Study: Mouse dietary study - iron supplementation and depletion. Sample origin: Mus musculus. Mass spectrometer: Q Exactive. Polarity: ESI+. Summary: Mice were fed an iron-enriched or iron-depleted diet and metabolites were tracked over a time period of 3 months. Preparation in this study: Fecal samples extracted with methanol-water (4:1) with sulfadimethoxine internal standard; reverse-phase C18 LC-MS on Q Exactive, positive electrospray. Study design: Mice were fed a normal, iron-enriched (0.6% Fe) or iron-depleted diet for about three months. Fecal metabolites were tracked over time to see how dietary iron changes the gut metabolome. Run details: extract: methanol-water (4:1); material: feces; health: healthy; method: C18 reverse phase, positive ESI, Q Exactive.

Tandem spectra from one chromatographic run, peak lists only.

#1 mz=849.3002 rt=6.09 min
175.0368 <55.3%> / 205.0474 <17.9%> / 249.2698 <6.3%> / 395.8740 <6.2%> / 437.1239 <5.9%> /
451.1346 <8.9%> / 453.1507 <7.2%> / 469.1476 <58.5%> / 635.2049 <9.7%> / 653.2120 <8.0%> /
801.2686 <11.1%> / 831.2760 <21.0%> / 849.2944 <100.0%>

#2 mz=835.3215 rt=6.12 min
77.9243 <2.9%> / 84.0824 <2.8%> / 117.0707 <3.0%> / 127.8354 <3.3%> / 175.0374 <32.9%> /
189.0535 <4.6%> / 205.0477 <47.7%> / 218.0562 <6.2%> / 249.0746 <3.5%> / 332.2170 <2.8%> /
411.1422 <5.9%> / 415.1401 <6.4%> / 425.1590 <12.8%> / 429.1544 <6.0%> / 455.1680 <26.6%> /
703.9752 <4.1%> / 835.3151 <100.0%>

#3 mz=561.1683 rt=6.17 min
167.0706 <39.9%> / 176.0449 <3.6%> / 189.0534 <6.0%> / 189.0914 <7.6%> / 191.0709 <3.2%> /
205.0859 <16.4%> / 217.0865 <7.0%> / 241.0462 <5.6%> / 247.0965 <15.0%> / 263.1077 <4.7%> /
269.0778 <3.5%> / 291.1014 <5.0%> / 323.1275 <3.4%> / 351.1220 <10.5%> / 383.1482 <13.7%> /
392.1230 <9.1%> / 401.1585 <9.1%> / 408.1197 <11.6%> / 423.1419 <100.0%> / 531.2003 <12.6%> /
543.2025 <14.6%>

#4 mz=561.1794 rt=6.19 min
167.0708 <29.6%> / 187.0758 <2.9%> / 189.0524 <3.5%> / 189.0916 <5.1%> / 205.0854 <11.7%> /
217.0862 <3.2%> / 241.0484 <3.0%> / 247.0973 <10.9%> / 269.0817 <3.3%> / 288.9219 <3.1%> /
323.1277 <4.5%> / 330.1111 <2.9%> / 351.1235 <6.1%> / 383.1493 <8.5%> / 392.1214 <4.8%> /
393.1327 <2.9%> / 401.1580 <3.3%> / 408.1184 <8.0%> / 423.1419 <73.4%> / 531.1974 <7.1%> /
543.1982 <10.5%> / 561.1847 <100.0%>

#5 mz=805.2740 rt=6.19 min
115.8833 <3.0%> / 117.9900 <3.2%> / 167.0706 <6.3%> / 175.0374 <10.9%> / 205.0476 <80.6%> /
256.9771 <2.7%> / 292.0270 <2.9%> / 379.7995 <3.1%> / 415.1394 <3.9%> / 421.4544 <3.2%> /
543.5532 <3.3%> / 805.2763 <100.0%>

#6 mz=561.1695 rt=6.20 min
167.0703 <43.3%> / 189.0909 <10.6%> / 205.0859 <12.5%> / 247.0965 <12.2%> / 351.1236 <10.9%> /
363.2853 <7.2%> / 383.1490 <15.5%> / 392.1251 <8.4%> / 401.1617 <6.9%> / 408.1172 <21.6%> /
423.1425 <100.0%> / 426.9662 <6.8%> / 531.1992 <12.5%> / 543.1979 <20.0%>

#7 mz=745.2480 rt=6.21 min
137.0602 <2.5%> / 153.0549 <2.3%> / 160.0139 <4.3%> / 175.0369 <66.7%> / 191.0710 <2.1%> /
205.0475 <4.8%> / 395.1092 <2.6%> / 410.1332 <8.8%> / 533.1459 <2.1%> / 548.1664 <7.5%> /
607.2154 <16.2%> / 745.2476 <100.0%>

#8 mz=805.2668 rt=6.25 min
152.8371 <2.7%> / 167.0709 <9.3%> / 175.0370 <4.8%> / 176.0435 <3.2%> / 186.0366 <2.6%> /
205.0474 <79.9%> / 289.1901 <3.4%> / 326.9127 <2.7%> / 372.8265 <2.6%> / 578.1755 <3.4%> /
580.0164 <3.0%> / 667.2405 <13.5%> / 765.6103 <3.4%> / 805.2721 <100.0%>

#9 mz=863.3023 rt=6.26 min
175.0368 <38.4%> / 205.0475 <85.2%> / 218.0569 <4.6%> / 232.0723 <3.2%> / 415.1354 <8.2%> /
429.1521 <8.1%> / 439.1378 <7.5%> / 440.1475 <5.0%> / 453.1532 <10.6%> / 863.3098 <100.0%>

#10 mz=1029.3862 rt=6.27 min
84.0448 <3.0%> / 91.9262 <3.1%> / 139.9340 <3.6%> / 175.0368 <100.0%> / 219.0635 <9.4%> /
284.1440 <3.1%> / 304.8994 <3.5%> / 363.3293 <3.9%> / 385.1264 <29.7%> / 399.1423 <25.3%> /
415.1373 <4.7%> / 440.1424 <8.5%> / 441.1461 <3.7%> / 453.1530 <10.4%> / 534.3463 <3.3%> /
613.5876 <3.9%> / 631.2151 <5.7%> / 649.2279 <47.3%> / 663.2463 <5.4%> / 980.4406 <4.1%> /
1029.3737 <84.3%>

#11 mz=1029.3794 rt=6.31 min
109.9768 <3.0%> / 136.1225 <3.2%> / 175.0369 <100.0%> / 188.0441 <3.8%> / 205.0481 <10.6%> /
219.0637 <12.3%> / 226.1197 <4.2%> / 385.1266 <27.7%> / 397.1253 <4.1%> / 399.1421 <32.6%> /
400.9364 <3.0%> / 415.1388 <4.8%> / 439.1358 <5.1%> / 440.1435 <7.3%> / 453.1505 <9.4%> /
484.6621 <3.5%> / 635.2047 <3.9%> / 649.2260 <47.1%> / 663.2334 <5.7%> / 730.0196 <3.2%> /
978.4045 <3.1%> / 1029.3751 <92.1%>

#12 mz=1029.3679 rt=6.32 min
84.0453 <3.6%> / 175.0370 <100.0%> / 188.0450 <5.4%> / 200.0424 <3.0%> / 205.0467 <18.0%> /
219.0631 <9.0%> / 252.0996 <3.3%> / 385.1257 <29.6%> / 399.1424 <29.5%> / 411.4802 <3.4%> /
414.8186 <3.2%> / 415.1363 <4.7%> / 439.1362 <3.9%> / 440.1443 <8.4%> / 453.1526 <11.3%> /
622.6574 <3.3%> / 649.2263 <49.3%> / 663.2407 <4.1%> / 942.8243 <3.7%> / 1029.3750 <93.8%>
